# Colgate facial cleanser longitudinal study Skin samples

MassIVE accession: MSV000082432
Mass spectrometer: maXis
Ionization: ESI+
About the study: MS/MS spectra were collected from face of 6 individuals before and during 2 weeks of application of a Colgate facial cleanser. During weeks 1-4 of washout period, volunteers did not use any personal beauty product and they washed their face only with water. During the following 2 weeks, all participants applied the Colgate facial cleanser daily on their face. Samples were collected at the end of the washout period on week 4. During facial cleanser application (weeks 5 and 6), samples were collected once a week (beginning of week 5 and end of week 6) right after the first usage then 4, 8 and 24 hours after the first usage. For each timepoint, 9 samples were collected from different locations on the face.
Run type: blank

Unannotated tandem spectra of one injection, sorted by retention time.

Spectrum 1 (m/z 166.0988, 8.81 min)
166.098 = 100
84.042 = 22
149.134 = 15
124.084 = 12
151.100 = 5

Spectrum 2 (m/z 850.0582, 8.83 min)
807.999 = 100
850.063 = 73
809.005 = 48
355.065 = 32
371.099 = 22
503.950 = 19
429.080 = 19
281.051 = 17
583.984 = 16
451.947 = 16
248.930 = 15
349.978 = 15
444.268 = 15
846.561 = 15
577.540 = 14
297.086 = 14
391.930 = 14
655.999 = 14
164.957 = 13
269.978 = 13
805.533 = 13
123.079 = 13

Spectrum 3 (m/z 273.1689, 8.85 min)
273.171 = 100
271.152 = 30
237.105 = 23
225.106 = 15
91.038 = 13
153.096 = 12
256.159 = 12
237.153 = 12
166.104 = 11
215.130 = 10
198.083 = 10
237.184 = 10

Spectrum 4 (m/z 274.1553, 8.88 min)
165.132 = 100
272.126 = 89
97.064 = 80
165.091 = 79
194.123 = 79
257.165 = 72
257.131 = 47

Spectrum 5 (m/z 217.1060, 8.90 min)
217.103 = 100
157.124 = 14

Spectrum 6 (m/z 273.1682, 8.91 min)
273.167 = 100
255.124 = 70
271.149 = 43
271.116 = 24
153.093 = 24
237.179 = 21
255.202 = 19
161.058 = 17
209.119 = 14
203.147 = 13
238.116 = 12
255.152 = 12
239.096 = 12
270.254 = 10

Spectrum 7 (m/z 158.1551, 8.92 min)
158.153 = 100
139.113 = 24
97.102 = 17
102.093 = 14

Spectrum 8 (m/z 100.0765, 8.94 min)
100.077 = 100
100.114 = 19
99.514 = 13

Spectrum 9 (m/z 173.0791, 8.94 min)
173.079 = 100
154.094 = 9

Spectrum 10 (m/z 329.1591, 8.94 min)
329.156 = 100
327.142 = 50
249.155 = 27
327.225 = 23
295.164 = 22
295.228 = 20
217.119 = 20
254.189 = 16
193.129 = 15
283.176 = 15
205.082 = 13
327.257 = 13
313.273 = 12
275.197 = 11
327.184 = 11
163.145 = 8

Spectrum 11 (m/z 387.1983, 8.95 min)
387.199 = 100
385.256 = 30
132.105 = 21
129.053 = 20
173.073 = 18
175.972 = 18
213.162 = 16
123.078 = 16
95.051 = 14
341.195 = 14
223.061 = 14
337.214 = 13
385.215 = 13
385.181 = 13
225.045 = 13
353.189 = 11
213.108 = 11
369.255 = 11
181.087 = 9
351.247 = 9
152.045 = 8
305.203 = 8

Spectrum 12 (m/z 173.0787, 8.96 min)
173.079 = 100
144.096 = 5

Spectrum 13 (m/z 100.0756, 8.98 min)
100.075 = 100

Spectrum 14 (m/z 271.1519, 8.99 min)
271.152 = 100
157.100 = 24
269.104 = 23
254.220 = 18
143.108 = 18
237.119 = 17
161.137 = 14
230.141 = 12
253.108 = 12
255.122 = 7
88.123 = 6
235.208 = 6
169.114 = 6
238.294 = 4

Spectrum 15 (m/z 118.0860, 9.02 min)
118.088 = 100
98.062 = 25

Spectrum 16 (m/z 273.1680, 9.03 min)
273.166 = 100
255.124 = 18
226.193 = 16
217.194 = 13
136.044 = 12
271.141 = 10
237.108 = 9
255.150 = 8
212.150 = 7
255.062 = 4

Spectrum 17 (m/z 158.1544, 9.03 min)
158.155 = 100
141.047 = 19
102.088 = 17
141.094 = 13

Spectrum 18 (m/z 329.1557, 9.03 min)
329.153 = 100
327.179 = 21
295.199 = 14
137.059 = 14
266.215 = 14
195.110 = 12
171.102 = 11
157.045 = 11
98.986 = 9
327.248 = 8
275.204 = 7
269.106 = 7
327.212 = 4

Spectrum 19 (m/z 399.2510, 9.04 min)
199.070 = 100
255.131 = 77
121.104 = 59
383.235 = 57
209.116 = 53
213.111 = 53
195.103 = 52
253.103 = 51
237.096 = 50
260.079 = 48
397.291 = 48
139.080 = 47
319.229 = 47
165.133 = 45
299.158 = 44
397.185 = 43
198.123 = 36
245.110 = 31
267.125 = 26
365.237 = 23
265.182 = 20
319.007 = 15

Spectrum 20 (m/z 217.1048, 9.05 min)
217.104 = 100
199.099 = 11
183.122 = 9
176.091 = 8
175.100 = 7
199.160 = 2

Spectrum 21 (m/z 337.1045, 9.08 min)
337.105 = 100
319.246 = 9
225.047 = 7
335.217 = 7
125.061 = 6
151.100 = 6
179.070 = 5
295.177 = 5
303.320 = 5
303.971 = 4
335.182 = 4
197.046 = 4
164.088 = 4
335.103 = 4
133.084 = 3
164.107 = 3
335.256 = 3
249.108 = 2
325.192 = 2

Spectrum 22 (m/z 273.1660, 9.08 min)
273.163 = 100
271.161 = 41
257.133 = 36
256.133 = 33
122.100 = 30
91.040 = 29
175.115 = 29
170.118 = 27
111.046 = 27
213.077 = 22
271.281 = 19
111.075 = 10

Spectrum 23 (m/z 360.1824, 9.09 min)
163.077 = 100
159.121 = 29
164.077 = 28
101.061 = 27
295.190 = 25
323.221 = 25
95.084 = 25
268.164 = 23
307.161 = 21
86.103 = 21
241.134 = 21
95.046 = 18
223.136 = 18
255.124 = 16
317.163 = 16
297.138 = 15
269.139 = 13
295.215 = 11

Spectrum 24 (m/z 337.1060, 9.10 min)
337.108 = 100
165.089 = 12
335.180 = 11
221.114 = 11
335.328 = 10
152.090 = 8
235.130 = 8
291.120 = 8
321.243 = 8
111.077 = 8
123.086 = 8
292.224 = 8
335.157 = 6
273.237 = 5
226.212 = 5
279.152 = 5
301.124 = 4
298.241 = 3

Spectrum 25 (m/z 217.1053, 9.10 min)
217.105 = 100
201.116 = 15
200.119 = 11
183.103 = 9
107.046 = 5

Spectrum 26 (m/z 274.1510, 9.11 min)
221.155 = 100
121.066 = 77
239.134 = 57
125.101 = 56
239.160 = 35
264.873 = 32
255.259 = 29

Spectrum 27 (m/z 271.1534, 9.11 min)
271.152 = 100
269.130 = 21
167.105 = 20
79.051 = 19
255.123 = 17
163.150 = 16
155.104 = 15
191.139 = 13
231.175 = 11
173.093 = 9
197.072 = 9
253.207 = 9

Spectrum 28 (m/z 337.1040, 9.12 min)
337.101 = 100
335.180 = 35
279.113 = 20
153.130 = 18
319.254 = 17
126.055 = 15
233.145 = 14
101.060 = 13
303.154 = 11
335.211 = 11
253.114 = 11
335.138 = 10
321.280 = 10
171.134 = 8
165.090 = 7
303.190 = 3

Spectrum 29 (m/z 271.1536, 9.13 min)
271.152 = 100
255.127 = 26
202.175 = 23
151.147 = 23
207.126 = 18
139.040 = 16
255.162 = 14
266.977 = 13
253.152 = 12
235.136 = 12
125.061 = 10
209.111 = 9
252.138 = 7
177.118 = 6
269.168 = 2

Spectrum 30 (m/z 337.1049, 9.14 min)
337.109 = 100
151.099 = 7
335.179 = 6
207.218 = 6
335.214 = 5
175.075 = 5
101.057 = 4
279.146 = 4
119.070 = 4
180.095 = 4
209.120 = 4
335.251 = 4
318.305 = 3
215.155 = 2

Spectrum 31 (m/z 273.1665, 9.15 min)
273.167 = 100
256.202 = 17
255.122 = 16
191.092 = 16
255.178 = 15
257.144 = 15
91.043 = 13
167.111 = 12
230.246 = 11
239.125 = 10
237.139 = 10
271.121 = 9
257.172 = 9
183.105 = 8
271.270 = 8
157.102 = 4

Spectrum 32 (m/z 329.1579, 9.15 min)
329.157 = 100
327.218 = 45
327.259 = 40
311.181 = 27
169.089 = 26
294.182 = 22
327.182 = 22
310.210 = 19
123.125 = 18
203.139 = 14
251.161 = 12
99.042 = 8
293.182 = 8
295.187 = 6

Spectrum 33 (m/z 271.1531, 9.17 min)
271.154 = 100
235.178 = 13
138.050 = 13
137.138 = 11
269.176 = 11
97.067 = 11
181.128 = 10
175.105 = 8
176.115 = 7
242.196 = 5
256.139 = 5
225.909 = 2

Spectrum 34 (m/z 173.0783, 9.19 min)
173.077 = 100
172.175 = 19
173.286 = 3

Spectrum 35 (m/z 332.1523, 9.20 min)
149.059 = 100
213.113 = 16
255.162 = 12
255.120 = 12
223.101 = 11
315.175 = 11
297.206 = 11
298.171 = 10
330.164 = 10
209.120 = 9
315.149 = 6

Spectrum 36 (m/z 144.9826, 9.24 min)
144.981 = 100
121.967 = 93
131.965 = 28
117.571 = 21

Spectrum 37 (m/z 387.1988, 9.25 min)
341.192 = 100
385.245 = 74
139.107 = 65
385.172 = 63
165.090 = 61
351.210 = 60
255.123 = 55
97.065 = 54
259.195 = 53
225.034 = 52
195.134 = 45
240.129 = 44
287.265 = 41
351.246 = 35
215.115 = 19
371.190 = 14

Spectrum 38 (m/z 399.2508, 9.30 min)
207.104 = 100
239.099 = 100
197.035 = 86
199.078 = 77
353.240 = 69
300.164 = 62
381.179 = 61
283.196 = 60
235.134 = 58
338.325 = 53
397.302 = 49
359.117 = 34

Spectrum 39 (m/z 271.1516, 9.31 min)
271.150 = 100
269.135 = 30
191.100 = 21
237.149 = 19
269.206 = 15
229.048 = 15
255.118 = 14
254.252 = 14
113.059 = 13
217.088 = 12
171.062 = 12
253.113 = 8
189.161 = 5
227.800 = 3

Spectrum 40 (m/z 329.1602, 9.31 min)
329.158 = 100
247.116 = 14
255.113 = 13
327.249 = 13
123.080 = 13
223.093 = 12
257.190 = 12
171.099 = 12
288.156 = 11
311.166 = 9
313.233 = 8
213.115 = 7
125.095 = 7
198.078 = 5
311.142 = 5
224.129 = 4
175.068 = 3

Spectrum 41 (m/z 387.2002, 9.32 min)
387.199 = 100
200.005 = 23
181.076 = 21
385.251 = 21
323.191 = 19
87.048 = 17
253.137 = 17
121.102 = 16
174.972 = 16
275.176 = 14
290.107 = 12
284.007 = 12
163.077 = 11
385.186 = 11
139.107 = 7
323.117 = 7
324.082 = 5

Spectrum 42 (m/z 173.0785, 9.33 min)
173.079 = 100
116.034 = 9
149.943 = 6

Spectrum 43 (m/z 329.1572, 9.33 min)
329.156 = 100
100.109 = 22
109.106 = 22
295.192 = 19
82.003 = 18
164.019 = 17
327.218 = 15
327.297 = 12
207.120 = 11
313.176 = 10
212.172 = 10
284.157 = 7
183.073 = 6
217.242 = 5

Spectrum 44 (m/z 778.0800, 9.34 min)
693.986 = 100
356.080 = 25
775.534 = 24
98.099 = 22
736.059 = 21
176.136 = 16
561.990 = 14
694.965 = 14
445.124 = 13
263.259 = 13
696.000 = 12
233.170 = 11
297.928 = 11
355.978 = 11
87.050 = 11
115.077 = 11
298.908 = 11
507.418 = 11
181.081 = 11
223.067 = 11
251.207 = 11
372.087 = 11

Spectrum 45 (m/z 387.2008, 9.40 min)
387.198 = 100
385.256 = 43
114.061 = 13
341.190 = 13
216.094 = 11
243.199 = 11
129.053 = 10
175.972 = 10
225.152 = 10
261.221 = 9
340.357 = 9
309.137 = 9
109.103 = 9
111.077 = 9
370.154 = 8
309.175 = 8
325.134 = 8
313.126 = 8
279.164 = 8
155.099 = 7
299.052 = 7
385.215 = 7

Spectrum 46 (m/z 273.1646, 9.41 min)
273.168 = 100
125.095 = 20
231.139 = 17
257.134 = 14
271.155 = 11
237.187 = 10
107.067 = 10
113.058 = 9
85.100 = 9
183.104 = 9
223.057 = 8
254.109 = 8
183.141 = 8
124.993 = 8
271.273 = 8
255.187 = 8
195.140 = 8
250.024 = 7
222.048 = 7
211.137 = 7
233.114 = 7
227.152 = 6

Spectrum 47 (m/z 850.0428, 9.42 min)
807.997 = 100
850.043 = 74
355.072 = 18
299.061 = 17
675.984 = 16
809.008 = 16
372.096 = 16
371.101 = 15
350.996 = 12
695.971 = 11
223.065 = 11
319.926 = 11
430.093 = 11
480.983 = 11
431.951 = 10
226.909 = 10
360.040 = 10
471.976 = 10
797.542 = 10
809.996 = 10
309.220 = 9
445.125 = 9

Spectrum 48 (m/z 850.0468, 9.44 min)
808.001 = 100
809.012 = 34
850.042 = 26
373.084 = 15
675.977 = 13
563.968 = 13
281.053 = 12
429.087 = 12
408.295 = 11
111.083 = 10
221.131 = 10
179.183 = 10
117.094 = 9
175.130 = 9
701.426 = 9
239.093 = 9
267.991 = 9
371.098 = 9
847.601 = 9
299.917 = 8
355.073 = 8
99.078 = 8

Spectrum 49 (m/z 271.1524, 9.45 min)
111.042 = 100
255.157 = 87
195.132 = 75
237.150 = 65
253.180 = 58
209.110 = 55
269.131 = 47
252.168 = 37
224.125 = 27

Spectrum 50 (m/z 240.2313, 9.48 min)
240.229 = 100
221.112 = 10
133.103 = 9
167.113 = 6
159.117 = 4

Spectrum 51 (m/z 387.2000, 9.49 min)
387.204 = 100
216.195 = 22
251.136 = 20
351.246 = 19
84.080 = 18
206.158 = 17
183.133 = 16
124.086 = 16
385.209 = 16
354.166 = 15
353.241 = 14
195.137 = 14
292.164 = 14
351.212 = 13
237.149 = 12
160.008 = 9

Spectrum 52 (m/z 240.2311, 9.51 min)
240.229 = 100
95.082 = 22
121.103 = 14
195.118 = 12
223.178 = 11
162.132 = 11
139.125 = 6

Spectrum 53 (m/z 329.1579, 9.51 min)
329.155 = 100
271.236 = 20
253.202 = 19
327.208 = 17
121.061 = 17
168.111 = 15
283.173 = 14
327.251 = 12
85.030 = 12
183.103 = 12
149.099 = 11
327.387 = 11
215.033 = 10
295.236 = 9
312.792 = 5

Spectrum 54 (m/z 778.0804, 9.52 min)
693.987 = 100
561.963 = 47
694.996 = 38
778.092 = 34
736.037 = 25
195.102 = 25
272.105 = 24
215.169 = 23
429.949 = 23
282.062 = 22
737.034 = 22
223.058 = 21
445.126 = 21
264.273 = 20
267.236 = 18
470.960 = 17
285.010 = 16
297.280 = 16
469.979 = 16
300.067 = 13
355.059 = 13
716.769 = 13

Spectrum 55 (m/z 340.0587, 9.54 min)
340.056 = 100
101.061 = 18
338.199 = 15
284.168 = 14
338.345 = 13
323.219 = 11
299.154 = 10
338.107 = 10
170.087 = 10
303.157 = 10
171.142 = 10
318.130 = 9
267.114 = 9
307.263 = 8
323.179 = 8
322.311 = 8
261.046 = 7
187.037 = 5

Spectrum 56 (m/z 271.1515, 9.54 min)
271.151 = 100
173.130 = 24
230.142 = 20
255.130 = 19
183.100 = 18
219.170 = 18
187.055 = 17
235.097 = 14
255.161 = 14
189.099 = 14
229.158 = 13
236.175 = 13
269.143 = 12
229.989 = 9
256.135 = 9
235.168 = 9
250.764 = 4

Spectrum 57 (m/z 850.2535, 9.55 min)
355.070 = 100
371.100 = 98
299.060 = 64
445.119 = 44
807.998 = 43
356.070 = 39
359.028 = 35
372.105 = 33
285.009 = 27
429.090 = 22
850.243 = 22
446.121 = 20
357.066 = 20
360.029 = 19
223.066 = 18
373.097 = 17
225.041 = 17
297.081 = 17
300.062 = 16
577.124 = 14
503.107 = 14
281.049 = 13

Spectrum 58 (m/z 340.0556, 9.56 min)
340.056 = 100
121.103 = 15
338.335 = 14
199.151 = 12
322.310 = 10
180.104 = 9
279.228 = 9
265.106 = 8
303.304 = 8
277.142 = 7
305.211 = 7
338.089 = 6
240.770 = 6
271.187 = 6

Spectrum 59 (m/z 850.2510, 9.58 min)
371.101 = 100
355.070 = 93
299.060 = 58
445.117 = 47
372.105 = 36
356.070 = 35
850.246 = 33
359.025 = 31
223.061 = 30
808.002 = 29
285.009 = 28
446.116 = 27
373.091 = 24
429.089 = 23
297.082 = 18
808.992 = 18
266.999 = 15
357.070 = 15
225.041 = 13
519.141 = 13
341.015 = 13
281.048 = 11

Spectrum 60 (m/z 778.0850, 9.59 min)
693.988 = 100
736.038 = 59
737.046 = 25
114.063 = 19
521.919 = 14
541.967 = 13
561.978 = 13
694.979 = 13
247.117 = 12
257.957 = 12
355.068 = 11
224.016 = 11
774.568 = 10
467.348 = 10
206.968 = 9
368.973 = 9
363.130 = 9
269.939 = 9
374.108 = 8
386.983 = 8
491.326 = 8
291.211 = 8
